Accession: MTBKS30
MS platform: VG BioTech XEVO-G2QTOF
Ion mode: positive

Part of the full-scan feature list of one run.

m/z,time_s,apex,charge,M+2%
662.265,361,7.4e2,-,-
158.003,361,6.9e2,-,-
169.979,361,3.3e2,-,-
130.006,361,3.4e2,-,-
491.167,361,6.7e2,-,-
565.138,361,4.5e2,-,-
483.209,362,6.7e2,1,-
565.149,362,5.2e2,1,-
511.190,362,4.0e2,-,-
492.174,362,3.3e2,-,-
572.247,362,5.3e2,1,-
609.158,363,7.9e2,-,-
565.149,363,5.3e2,1,-
545.218,363,3.8e2,-,-
483.194,364,3.4e2,-,-
563.210,364,5.6e2,-,-
211.134,364,6.6e2,-,-
544.226,365,4.1e2,-,-
610.161,365,3.1e2,-,-
564.196,365,4.1e2,-,-
211.135,365,3.6e2,-,-
130.966,366,3.1e2,-,-
110.019,366,4.2e2,-,-
624.206,366,3.3e2,1,-
110.019,367,3.9e2,-,-
624.197,367,4.1e2,1,-
609.169,367,3.9e2,-,-
112.017,367,7.2e2,-,-
163.038,368,3.9e2,-,-
609.157,368,3.8e2,1,-
400.360,368,3.2e2,-,-
623.188,370,6.0e2,-,-
169.979,370,3.5e2,-,-
401.361,370,3.4e2,-,-
184.985,371,3.6e2,-,-
163.038,372,3.7e2,-,-
401.359,372,3.4e2,-,-
226.178,372,4.2e2,-,-
158.001,373,7.3e2,-,-
110.018,373,4.1e2,-,-
511.202,374,3.5e2,-,-
400.353,374,3.3e2,-,-
158.006,376,5.5e2,-,-
674.250,376,3.6e2,1,-
110.022,376,3.7e2,-,-
675.219,376,4.0e2,1,-
139.988,377,3.5e2,-,-
110.019,378,3.8e2,-,-
423.289,378,3.7e2,-,-
112.017,379,7.6e2,-,-
157.999,379,4.4e2,-,-
510.183,379,3.3e2,-,-
184.985,379,3.4e2,-,-
708.384,380,4.1e2,1,-
110.021,380,3.8e2,-,-
163.038,380,3.4e2,-,-
510.184,380,8.7e2,-,-
130.007,380,4.5e2,-,-
572.251,380,3.3e2,-,-
565.163,381,3.4e2,-,-
565.150,381,4.3e2,-,-
510.194,382,3.5e2,-,-
110.019,382,4.0e2,-,-
184.988,382,3.2e2,-,-
510.177,382,4.2e2,-,-
509.190,383,3.5e2,-,-
163.038,383,3.4e2,-,-
293.211,383,3.6e2,1,-
565.213,385,6.2e2,-,-
529.207,385,4.5e2,1,-
163.041,386,3.7e2,-,-
163.038,387,3.7e2,-,-
565.203,387,3.4e2,-,-
535.237,388,8.7e2,-,-
589.203,388,4.5e2,1,-
112.017,389,7.3e2,-,-
691.366,389,5.7e2,-,-
553.257,389,5.2e2,-,-
425.307,389,4.8e2,-,-
407.295,389,4.5e2,-,-
691.387,389,3.2e2,-,-
589.219,389,5.2e2,-,-
618.306,389,8.5e2,-,-
153.127,389,3.9e2,-,-
619.329,389,3.4e2,-,-
270.646,389,3.2e2,-,-
425.300,390,3.6e2,-,-
130.008,390,5.2e2,-,-
709.375,390,6.5e2,-,-
691.373,390,3.1e2,-,-
553.243,391,4.0e2,-,-
110.020,392,4.6e2,-,-
529.195,392,3.1e2,-,-
565.211,394,3.4e2,-,-
158.959,395,5.4e2,-,-
158.003,395,6.5e2,-,-
184.985,395,4.0e2,-,-
112.018,396,8.3e2,-,-
158.962,396,7.1e2,-,-
163.038,396,3.1e2,-,-
130.008,397,3.4e2,-,-
551.159,397,3.4e2,-,-
512.210,397,6.6e2,-,-
475.175,397,4.6e2,-,-
513.210,397,3.8e2,-,-
90.504,397,3.2e2,-,-
326.087,397,6.2e2,-,-
1021.399,397,4.1e2,-,-
529.190,398,6.8e2,-,-
450.197,398,4.5e2,-,-
529.234,398,3.7e2,-,-
565.145,398,3.5e2,-,-
556.248,398,3.1e2,-,-
333.084,398,5.8e2,-,-
334.088,398,3.6e2,-,-
324.093,398,3.4e2,-,-
550.150,398,4.2e2,-,-
528.236,399,8.8e2,-,-
509.191,399,4.5e2,-,-
510.184,399,3.4e2,-,-
529.220,399,7.0e2,-,-
325.093,399,4.6e2,-,-
467.242,399,4.7e2,-,-
529.200,400,8.3e2,-,-
326.089,400,3.7e2,-,-
535.240,400,5.1e2,-,-
549.167,400,4.2e2,-,-
535.220,400,4.0e2,-,-
511.186,400,5.1e2,-,-
157.998,400,4.0e2,-,-
325.090,400,3.6e2,-,-
158.005,401,3.6e2,-,-
511.198,401,4.6e2,-,-
110.022,401,3.4e2,-,-
836.437,401,3.3e2,1,-
511.191,401,3.1e2,-,-
130.007,402,4.3e2,-,-
527.194,402,7.3e2,1,-
493.185,403,6.4e2,-,-
158.002,403,6.7e2,-,-
184.986,404,4.1e2,-,-
184.982,404,3.1e2,-,-
503.210,405,4.0e2,-,-
158.000,405,5.3e2,-,-
509.178,407,5.1e2,-,-
509.186,407,3.9e2,-,-
527.192,408,5.1e2,-,-
158.003,408,6.6e2,-,-
184.985,408,4.8e2,-,-
158.000,409,4.1e2,-,-
565.203,410,4.4e2,-,-
157.999,410,3.6e2,-,-
184.986,410,3.6e2,-,-
509.176,411,4.8e2,-,-
565.213,411,6.1e2,-,-
509.187,411,5.3e2,-,-
158.003,411,6.4e2,-,-
565.209,412,5.1e2,-,-
163.037,412,3.8e2,-,-
130.966,413,3.8e2,-,-
228.198,414,3.4e2,-,-
90.507,414,3.1e2,-,-
139.989,415,4.5e2,-,-
130.008,415,4.2e2,-,-
630.268,415,7.5e2,-,-
110.020,416,4.1e2,-,-
630.291,416,3.4e2,-,-
184.983,416,3.2e2,-,-
158.002,416,6.1e2,-,-
181.123,416,3.6e2,-,-
158.958,417,3.7e2,-,-
111.520,418,3.2e2,-,-
158.153,419,3.8e2,-,-
139.988,420,3.4e2,-,-
158.960,422,7.7e2,-,-
324.217,422,3.8e2,-,-
110.019,422,3.6e2,-,-
184.985,423,4.2e2,-,-
130.007,425,4.2e2,-,-
163.038,425,4.3e2,-,-
184.985,428,4.0e2,-,-
110.019,428,3.6e2,-,-
139.987,428,3.4e2,-,-
111.521,429,3.3e2,-,-
184.983,431,3.3e2,-,-
111.521,432,3.4e2,-,-
110.020,432,3.7e2,-,-
184.987,432,4.0e2,-,-
158.002,433,6.4e2,-,-
184.983,433,3.8e2,-,-
90.505,433,3.3e2,-,-
467.238,434,4.0e2,-,-
158.958,434,3.8e2,-,-
139.987,435,3.6e2,-,-
130.007,435,3.3e2,-,-
184.984,435,3.7e2,-,-
467.244,435,5.2e2,1,-
158.000,436,4.2e2,-,-
184.989,436,4.4e2,-,-
163.038,436,4.4e2,-,-
